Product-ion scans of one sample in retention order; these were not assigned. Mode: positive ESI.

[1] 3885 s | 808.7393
- 563.1504; 100
- 509.2242; 90
- 549.2302; 70
- 537.2638; 55
- 521.2014; 42
- 791.1511; 26
- 535.3038; 19
- 591.3590; 11
- 577.2780; 10
- 548.6820; 10
- 563.6620; 7
- 789.7368; 3
- 539.3483; 3
- 673.0331; 2

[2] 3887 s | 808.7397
- 563.2168; 100
- 509.1897; 88
- 549.2313; 80
- 537.2038; 56
- 521.2737; 47
- 535.2350; 26
- 591.2894; 15
- 791.2593; 12
- 577.3885; 10
- 509.7010; 7
- 790.5183; 4
- 481.1533; 4
- 520.6866; 4
- 639.9313; 2

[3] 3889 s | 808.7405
- 563.2191; 100
- 509.2386; 95
- 549.1689; 82
- 537.1517; 61
- 521.2151; 49
- 535.1904; 30
- 577.2965; 19
- 537.6554; 16
- 791.2264; 16
- 591.3420; 12
- 790.3453; 8
- 549.7062; 7
- 552.2200; 3
- 563.7699; 3

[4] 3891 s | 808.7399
- 563.2151; 100
- 509.2007; 90
- 549.2141; 85
- 537.1691; 54
- 521.1735; 44
- 535.1885; 41
- 577.1938; 17
- 591.2828; 13
- 790.9368; 7
- 791.4506; 6
- 537.7029; 5
- 523.4078; 4
- 563.7827; 3
- 790.3612; 3

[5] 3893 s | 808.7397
- 563.2178; 100
- 509.2375; 87
- 549.1614; 79
- 537.1810; 60
- 521.1775; 48
- 535.2121; 30
- 791.3043; 22
- 577.3455; 21
- 591.1829; 14
- 549.7151; 6
- 790.5390; 5
- 523.1147; 4
- 563.7961; 4
- 789.4878; 2

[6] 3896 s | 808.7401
- 549.2198; 100
- 509.1968; 98
- 563.1693; 97
- 537.2423; 76
- 521.2189; 57
- 535.1939; 40
- 791.0227; 25
- 577.2373; 22
- 591.2114; 11
- 563.7048; 8
- 523.4995; 5
- 789.6937; 4
- 791.5559; 4
- 524.3448; 4

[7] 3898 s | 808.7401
- 563.2187; 100
- 509.2104; 97
- 549.1895; 86
- 537.1727; 67
- 535.0681; 42
- 521.2116; 38
- 577.3364; 22
- 791.1901; 19
- 591.1835; 13
- 535.5890; 9
- 523.3729; 6
- 790.3772; 3
- 537.6888; 3
- 481.3008; 3

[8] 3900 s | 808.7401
- 509.2029; 100
- 563.2224; 97
- 537.2325; 73
- 549.1849; 70
- 521.2315; 43
- 535.2002; 41
- 577.2672; 28
- 791.1883; 22
- 591.4004; 8
- 549.7027; 6
- 523.4053; 6
- 790.4094; 4
- 789.7523; 3
- 481.2307; 2

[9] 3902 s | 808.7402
- 509.1931; 100
- 563.2420; 95
- 537.2167; 78
- 549.2641; 76
- 535.2050; 50
- 521.1954; 39
- 577.1990; 28
- 791.4117; 14
- 591.2607; 13
- 562.7108; 9
- 790.7541; 9
- 789.4084; 6
- 548.7067; 5
- 523.3629; 5

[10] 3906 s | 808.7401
- 509.2245; 100
- 563.2188; 92
- 549.1743; 81
- 537.2194; 69
- 535.2382; 57
- 521.2345; 45
- 577.2195; 32
- 791.1664; 21
- 523.3765; 9
- 591.1875; 9
- 549.7083; 5
- 563.7891; 4
- 790.4360; 4
- 537.7288; 4

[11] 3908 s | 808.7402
- 509.2149; 100
- 563.2335; 86
- 549.2394; 73
- 537.2386; 68
- 535.2313; 53
- 521.1462; 35
- 577.2675; 29
- 791.3900; 17
- 591.1638; 9
- 790.6901; 7
- 523.3713; 6
- 522.4518; 4
- 535.8428; 3
- 789.5605; 3

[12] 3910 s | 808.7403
- 509.1848; 100
- 563.2075; 79
- 549.1669; 70
- 535.1929; 60
- 537.2293; 51
- 521.1398; 38
- 577.2267; 33
- 791.1472; 24
- 523.4171; 7
- 509.7048; 7
- 591.1232; 7
- 549.7195; 5
- 789.4524; 4
- 524.3906; 3

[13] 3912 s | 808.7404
- 509.2372; 100
- 549.1902; 68
- 535.1917; 55
- 537.2268; 54
- 563.0863; 54
- 577.2646; 33
- 521.2141; 29
- 791.2338; 21
- 563.5947; 17
- 591.2561; 6
- 549.7479; 6
- 523.4919; 6
- 522.3652; 5
- 790.3671; 4

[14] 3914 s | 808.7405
- 509.1906; 100
- 549.2106; 74
- 563.2074; 70
- 535.2015; 54
- 537.2753; 50
- 577.3480; 37
- 521.2310; 25
- 791.4536; 14
- 790.6982; 10
- 591.2720; 10
- 523.2069; 8
- 789.0843; 3
- 576.6913; 3
- 536.6493; 3

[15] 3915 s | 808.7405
- 509.2023; 100
- 549.2187; 71
- 563.2263; 63
- 535.2278; 53
- 537.2739; 48
- 577.2321; 35
- 521.2357; 26
- 791.2197; 16
- 591.2797; 6
- 523.3959; 6
- 790.4507; 5
- 789.5576; 4
- 536.7252; 3
- 522.3304; 3

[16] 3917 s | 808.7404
- 509.2207; 100
- 563.2161; 59
- 535.1970; 57
- 549.1920; 55
- 537.2078; 40
- 577.2386; 40
- 521.2162; 25
- 791.0825; 19
- 591.2112; 6
- 523.2610; 5
- 549.7311; 5
- 791.7397; 3
- 522.4453; 3
- 789.4744; 3

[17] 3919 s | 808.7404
- 509.2457; 100
- 549.2034; 61
- 563.2056; 60
- 535.1945; 53
- 537.2234; 46
- 577.2073; 40
- 521.2205; 22
- 791.2473; 17
- 591.2579; 7
- 523.4107; 4
- 790.1122; 3
- 508.6530; 3
- 565.2312; 3
- 789.4354; 3

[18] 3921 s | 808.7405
- 509.2149; 100
- 563.2125; 67
- 549.2435; 64
- 535.1743; 58
- 537.2050; 54
- 577.2280; 46
- 521.1760; 26
- 791.1940; 21
- 591.2442; 8
- 523.5060; 7
- 565.3621; 4
- 789.4107; 4
- 522.4609; 4
- 535.7027; 3

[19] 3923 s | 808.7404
- 509.2145; 100
- 535.2257; 63
- 563.2103; 61
- 549.2043; 59
- 577.2184; 48
- 537.2344; 47
- 521.2262; 29
- 791.2813; 15
- 591.3241; 5
- 565.2859; 5
- 523.3371; 3
- 790.5764; 3
- 522.5135; 2
- 507.2825; 1

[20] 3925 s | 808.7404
- 509.2214; 100
- 549.2155; 68
- 563.2437; 64
- 535.1889; 63
- 537.2350; 52
- 577.2334; 51
- 521.1807; 32
- 791.2653; 18
- 591.3344; 7
- 562.7072; 5
- 790.5934; 5
- 523.4514; 5
- 565.2596; 4
- 789.5920; 4

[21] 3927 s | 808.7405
- 509.2296; 100
- 563.2264; 71
- 549.2295; 64
- 535.2316; 64
- 537.2596; 55
- 577.2416; 54
- 521.2225; 32
- 790.8978; 11
- 791.5253; 10
- 591.3311; 9
- 523.3237; 4
- 565.3428; 3
- 549.7820; 3
- 522.4506; 2

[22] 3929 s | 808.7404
- 509.2525; 100
- 563.2313; 69
- 535.2098; 69
- 537.2620; 62
- 549.1603; 56
- 577.2407; 55
- 521.1762; 33
- 791.2390; 18
- 549.6710; 12
- 565.1548; 5
- 591.2707; 5
- 523.4035; 3
- 790.4230; 3
- 536.6119; 3

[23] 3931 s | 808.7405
- 509.2587; 100
- 535.2139; 73
- 537.2405; 72
- 549.2013; 68
- 563.2372; 66
- 577.2556; 53
- 521.1584; 41
- 791.2272; 24
- 508.7180; 7
- 591.2581; 7
- 565.3157; 4
- 576.7391; 4
- 523.4446; 3
- 790.3071; 3

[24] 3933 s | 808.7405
- 509.2250; 100
- 537.2239; 83
- 535.2234; 77
- 563.1524; 71
- 549.2009; 70
- 577.2573; 60
- 521.2234; 39
- 791.3279; 22
- 591.3246; 5
- 507.2167; 5
- 565.1529; 5
- 790.6302; 5
- 563.7263; 5
- 549.7045; 5

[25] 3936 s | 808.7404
- 509.2754; 100
- 535.2371; 81
- 563.2531; 79
- 537.2590; 76
- 549.1945; 71
- 577.2147; 59
- 521.2041; 42
- 791.2377; 23
- 565.3134; 6
- 591.2239; 6
- 508.7316; 5
- 507.2471; 5
- 562.5863; 4
- 523.2694; 3

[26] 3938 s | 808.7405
- 509.2128; 100
- 537.2314; 91
- 535.1835; 87
- 563.1994; 83
- 549.2412; 71
- 577.2318; 55
- 521.2088; 44
- 791.0018; 18
- 591.2396; 8
- 791.6516; 7
- 507.3852; 5
- 495.3575; 3
- 523.4704; 2
- 565.4215; 2

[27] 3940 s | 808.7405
- 537.2319; 100
- 509.2019; 100
- 535.2035; 96
- 563.2083; 87
- 549.2150; 86
- 577.2764; 59
- 521.2056; 55
- 791.2061; 27
- 591.3197; 7
- 495.2744; 6
- 565.2810; 5
- 507.1420; 5
- 536.5272; 4
- 523.3271; 3

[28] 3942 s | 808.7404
- 537.2256; 100
- 509.2035; 93
- 535.2068; 89
- 563.2110; 80
- 549.1813; 71
- 577.2217; 59
- 521.2194; 51
- 791.2559; 24
- 507.2559; 8
- 591.2002; 6
- 565.3176; 6
- 495.3251; 5
- 563.7917; 3
- 790.4008; 2

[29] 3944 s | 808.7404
- 537.2328; 100
- 535.2173; 86
- 509.2368; 82
- 563.2093; 72
- 549.2267; 65
- 521.2159; 51
- 577.2556; 46
- 791.2348; 19
- 507.3721; 6
- 591.2034; 6
- 565.3593; 5
- 495.1075; 3
- 577.8073; 3
- 508.6570; 3

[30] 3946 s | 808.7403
- 537.2337; 100
- 509.1868; 81
- 535.2416; 75
- 549.2081; 72
- 563.2364; 68
- 521.2279; 47
- 577.1993; 39
- 791.2462; 21
- 507.3118; 7
- 591.2711; 6
- 565.2004; 6
- 495.2244; 5
- 534.5883; 4
- 509.7084; 4

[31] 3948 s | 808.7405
- 537.2570; 100
- 509.2345; 87
- 535.2314; 80
- 563.2268; 70
- 549.2347; 64
- 521.1825; 48
- 577.3470; 42
- 791.3350; 16
- 507.2196; 8
- 565.1821; 7
- 495.2652; 5
- 591.2545; 5
- 790.8272; 4
- 548.6139; 3

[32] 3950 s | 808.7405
- 537.2277; 100
- 535.2096; 71
- 509.1781; 65
- 563.2084; 64
- 549.2136; 61
- 521.2278; 45
- 577.2273; 40
- 791.1783; 20
- 507.1571; 8
- 495.2070; 6
- 591.2998; 6
- 565.1570; 5
- 605.3802; 3
- 563.8468; 2

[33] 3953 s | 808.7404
- 537.2318; 100
- 509.2263; 69
- 535.1519; 63
- 549.1977; 59
- 563.2175; 58
- 521.1898; 48
- 577.2267; 40
- 791.0300; 15
- 565.3026; 10
- 507.2437; 9
- 495.3521; 9
- 535.6660; 8
- 591.2082; 8
- 791.6201; 5

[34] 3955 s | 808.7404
- 537.2507; 100
- 509.2690; 71
- 563.1923; 69
- 535.2144; 67
- 549.2088; 64
- 521.1771; 48
- 577.2243; 39
- 791.4663; 12
- 507.2418; 11
- 565.1605; 9
- 790.8461; 7
- 495.1646; 6
- 605.3212; 5
- 591.2565; 5

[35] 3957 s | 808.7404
- 537.2223; 100
- 535.2497; 58
- 509.2114; 57
- 563.1741; 50
- 549.2589; 49
- 521.2201; 39
- 577.2214; 33
- 791.2466; 13
- 507.2101; 9
- 565.2623; 8
- 495.1177; 6
- 605.1870; 5
- 591.2676; 4
- 523.3955; 4

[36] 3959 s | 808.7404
- 537.2695; 100
- 535.1927; 65
- 563.1806; 59
- 509.2564; 53
- 549.2616; 53
- 521.1765; 39
- 577.2141; 28
- 791.1968; 14
- 507.0704; 12
- 565.2782; 10
- 495.2151; 10
- 591.2908; 6
- 523.4021; 4
- 548.7169; 4

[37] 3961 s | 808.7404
- 537.2004; 100
- 509.2048; 62
- 549.2321; 60
- 563.2133; 60
- 535.0969; 57
- 521.2411; 56
- 577.2101; 32
- 535.6010; 13
- 791.1647; 13
- 495.1360; 12
- 565.3840; 12
- 507.3463; 10
- 537.7043; 8
- 605.2413; 6

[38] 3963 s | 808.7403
- 537.2072; 100
- 535.2057; 65
- 563.2016; 55
- 549.2264; 52
- 509.1844; 50
- 521.1387; 49
- 577.2413; 32
- 565.2650; 18
- 791.4272; 13
- 495.1973; 10
- 537.7244; 8
- 521.6451; 7
- 790.7201; 6
- 507.4063; 6

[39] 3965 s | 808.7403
- 537.2471; 100
- 535.2263; 61
- 509.2076; 53
- 563.1946; 47
- 521.1573; 43
- 549.2034; 40
- 577.3097; 27
- 565.2781; 19
- 791.3282; 16
- 507.1887; 14
- 521.6584; 7
- 523.3568; 7
- 495.3344; 7
- 605.2081; 4

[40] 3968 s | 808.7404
- 537.2357; 100
- 521.1739; 56
- 535.2079; 54
- 549.2119; 51
- 563.2319; 50
- 509.2353; 48
- 577.2808; 32
- 565.2377; 25
- 791.2926; 16
- 495.2349; 11
- 507.3472; 11
- 523.1935; 7
- 790.4544; 6
- 605.4750; 5

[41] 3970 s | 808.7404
- 537.2029; 100
- 563.1610; 52
- 521.2423; 49
- 535.2063; 48
- 549.2167; 48
- 509.2215; 42
- 577.2451; 23
- 565.2405; 19
- 507.2299; 8
- 495.2674; 8
- 791.4794; 8
- 790.8794; 8
- 523.3533; 7
- 591.2990; 6

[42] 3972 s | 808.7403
- 537.2349; 100
- 535.2435; 53
- 563.2029; 51
- 521.1485; 51
- 549.1469; 45
- 509.3982; 35
- 577.3209; 21
- 565.3547; 17
- 523.2658; 14
- 507.3210; 10
- 791.2488; 10
- 495.2826; 9
- 508.7963; 4
- 591.2586; 4

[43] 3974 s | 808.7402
- 537.2462; 100
- 563.1832; 57
- 535.2351; 53
- 521.1758; 52
- 509.2215; 44
- 549.1959; 38
- 565.2638; 23
- 577.2244; 22
- 523.3086; 16
- 507.0986; 10
- 791.0743; 9
- 791.6679; 7
- 605.4586; 5
- 495.2208; 5

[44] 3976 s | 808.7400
- 537.3301; 100
- 535.1309; 73
- 563.1742; 57
- 521.1799; 44
- 549.1857; 42
- 509.1704; 42
- 565.2406; 27
- 577.2460; 18
- 523.2748; 14
- 791.1395; 13
- 495.3710; 12
- 507.2726; 9
- 536.6899; 7
- 605.3890; 6

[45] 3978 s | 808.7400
- 537.2617; 100
- 535.2354; 60
- 563.2010; 56
- 521.1851; 53
- 549.2062; 46
- 509.2358; 36
- 523.2457; 25
- 565.3281; 21
- 577.2472; 17
- 791.1485; 16
- 507.3315; 11
- 495.3871; 8
- 605.5113; 3
- 591.4177; 3

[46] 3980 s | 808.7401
- 537.2485; 100
- 535.2268; 64
- 563.1644; 57
- 521.1999; 49
- 549.2557; 39
- 509.2450; 37
- 523.2365; 28
- 565.1857; 17
- 790.9485; 11
- 577.1872; 11
- 507.3411; 7
- 791.5566; 6
- 495.3181; 6
- 563.7145; 6

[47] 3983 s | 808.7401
- 537.1652; 100
- 563.2264; 74
- 535.1433; 57
- 549.2208; 53
- 521.3030; 44
- 509.1687; 39
- 523.2245; 33
- 565.3519; 23
- 791.2394; 15
- 577.1664; 12
- 507.0892; 10
- 495.0780; 6
- 591.3561; 5
- 537.7694; 3

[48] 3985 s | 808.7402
- 563.2532; 100
- 537.2216; 99
- 549.1882; 56
- 535.1700; 50
- 509.1511; 48
- 523.2935; 45
- 521.1776; 44
- 565.4086; 19
- 577.2888; 17
- 495.2185; 15
- 791.2496; 13
- 507.0675; 12
- 522.7828; 4
- 546.0855; 4

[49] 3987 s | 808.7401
- 537.2568; 100
- 563.1865; 76
- 535.1964; 71
- 549.2486; 66
- 523.2515; 61
- 509.2843; 57
- 521.2355; 38
- 565.3597; 23
- 577.3313; 20
- 495.3177; 10
- 791.4533; 10
- 563.7182; 9
- 790.7946; 6
- 507.3681; 5

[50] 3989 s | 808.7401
- 563.1873; 100
- 537.2026; 94
- 535.1828; 61
- 509.2200; 54
- 549.2148; 53
- 523.2074; 49
- 521.1550; 41
- 791.2700; 19
- 565.2609; 14
- 577.3648; 14
- 495.1743; 13
- 537.7056; 8
- 591.2924; 5
- 507.4517; 5

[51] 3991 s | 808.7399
- 563.1666; 100
- 537.2070; 71
- 523.1969; 55
- 509.2823; 54
- 535.1943; 53
- 549.2986; 46
- 521.2393; 31
- 791.1407; 17
- 565.2985; 13
- 507.2934; 9
- 577.3597; 8
- 548.6984; 7
- 563.7263; 7
- 313.1159; 6

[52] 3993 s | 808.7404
- 563.1945; 100
- 537.3796; 66
- 549.3109; 50
- 509.1120; 49
- 535.3147; 48
- 523.4379; 39
- 521.3550; 28
- 522.9006; 22
- 577.1987; 17
- 536.8774; 15
- 791.2767; 10
- 495.3020; 9
- 565.3556; 6
- 789.9811; 5

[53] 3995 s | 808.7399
- 537.3455; 100
- 563.2842; 88
- 549.2708; 57
- 535.2513; 47
- 521.2867; 46
- 509.2253; 42
- 523.3598; 37
- 565.3452; 17
- 591.4869; 13
- 577.3461; 11
- 495.1591; 11
- 776.5112; 9
- 546.2663; 9
- 761.7295; 8

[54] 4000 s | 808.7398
- 537.1740; 100
- 563.2307; 97
- 509.2175; 69
- 535.1840; 65
- 523.4003; 62
- 688.0071; 50
- 562.6556; 36
- 549.5389; 25
- 709.6778; 24
- 565.2122; 21
- 521.1142; 21
- 690.8409; 19
- 577.6287; 19
- 657.8338; 19

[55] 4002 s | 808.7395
- 563.4417; 100
- 687.8195; 50
- 523.4189; 50
- 537.2929; 43
- 535.1906; 40
- 546.1040; 38
- 524.3394; 36
- 549.0949; 31
- 761.6092; 25
- 509.5241; 24
- 790.8986; 20
- 774.5881; 19
- 706.7014; 16
- 769.8865; 16

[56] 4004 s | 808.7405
- 509.2509; 100
- 537.2747; 67
- 563.3373; 59
- 523.3573; 40
- 749.3224; 34
- 720.0980; 31
- 549.3405; 29
- 746.3634; 28
- 688.0674; 25
- 798.9508; 23
- 524.2003; 23
- 708.5333; 21
- 546.3043; 19
- 278.0465; 16

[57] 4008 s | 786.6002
- 687.9324; 100
- 776.7611; 37
- 739.7302; 36
- 751.3804; 15
- 568.0493; 12
- 726.9583; 10
- 296.1149; 9
- 451.0326; 8
- 687.0471; 8
- 722.8765; 6
- 760.9167; 6
- 367.0407; 6
- 398.8333; 5
- 768.7500; 5

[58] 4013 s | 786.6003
- 688.0281; 100
- 688.9162; 22
- 740.2211; 15
- 744.8242; 12
- 372.4161; 11
- 728.1917; 9
- 767.9116; 9
- 723.0618; 9
- 754.8062; 8
- 645.1166; 8
- 717.4438; 7
- 408.4607; 6
- 466.2839; 5
- 596.4167; 5

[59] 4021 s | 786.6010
- 688.0872; 100
- 601.1900; 43
- 774.7593; 27
- 696.1239; 21
- 768.2165; 19
- 706.2538; 18
- 725.8898; 17
- 742.2047; 17
- 739.9449; 15
- 741.2080; 14
- 765.2933; 10
- 750.0000; 9
- 756.3334; 9
- 679.9167; 8

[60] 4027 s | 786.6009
- 687.9784; 100
- 722.8383; 69
- 737.0338; 34
- 740.0110; 31
- 244.9830; 30
- 541.9117; 26
- 768.4477; 21
- 750.0349; 21
- 737.7731; 19
- 667.1288; 19
- 564.1187; 19
- 693.6432; 18
- 767.7026; 18
- 375.8908; 18

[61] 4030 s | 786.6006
- 687.9228; 100
- 747.5942; 24
- 728.8619; 20
- 644.2236; 14
- 504.3689; 13
- 541.9518; 12
- 689.0519; 12
- 657.3615; 12
- 583.8681; 12
- 744.0281; 12
- 569.3737; 11
- 623.9596; 11
- 546.1667; 5
- 562.0834; 5

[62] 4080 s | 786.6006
- 687.7087; 100
- 739.9098; 37
- 743.3879; 20
- 765.3729; 18
- 584.8798; 18
- 668.0464; 15
- 767.2628; 13
- 656.4648; 12
- 546.3808; 11
- 747.9641; 11
- 679.1209; 11
- 763.3733; 11
- 718.7500; 7
- 505.9167; 7

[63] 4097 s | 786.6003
- 687.8766; 100
- 739.7784; 54
- 584.1828; 36
- 767.8677; 29
- 679.6954; 19
- 568.3481; 17
- 751.1153; 16
- 745.0282; 15
- 740.3678; 13
- 584.7140; 12
- 776.5834; 10
- 523.9167; 9
- 361.8333; 6
- 524.6667; 6

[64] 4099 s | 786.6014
- 767.9673; 100
- 688.0217; 76
- 740.1198; 28
- 766.0227; 16
- 648.7818; 13
- 619.8689; 13
- 749.8215; 13
- 750.9537; 10
- 743.6288; 10
- 522.5391; 9
- 704.1667; 9
- 778.5438; 9
- 611.4604; 8
- 669.6667; 6

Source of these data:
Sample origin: Homo sapiens
Preparation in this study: Lipid extraction from cultured fibroblasts; lipidomics by LC-MS.
Sample: material: fibroblast cells; treatment: human cytomegalovirus infection
Study: MetaboLights MTBLS652 - GNPS Infection-Induced Peroxisome Biogenesis Is a Metabolic Strategy for Herpesvirus Replication
Keywords: GNPS Metabolomics MetaboLights
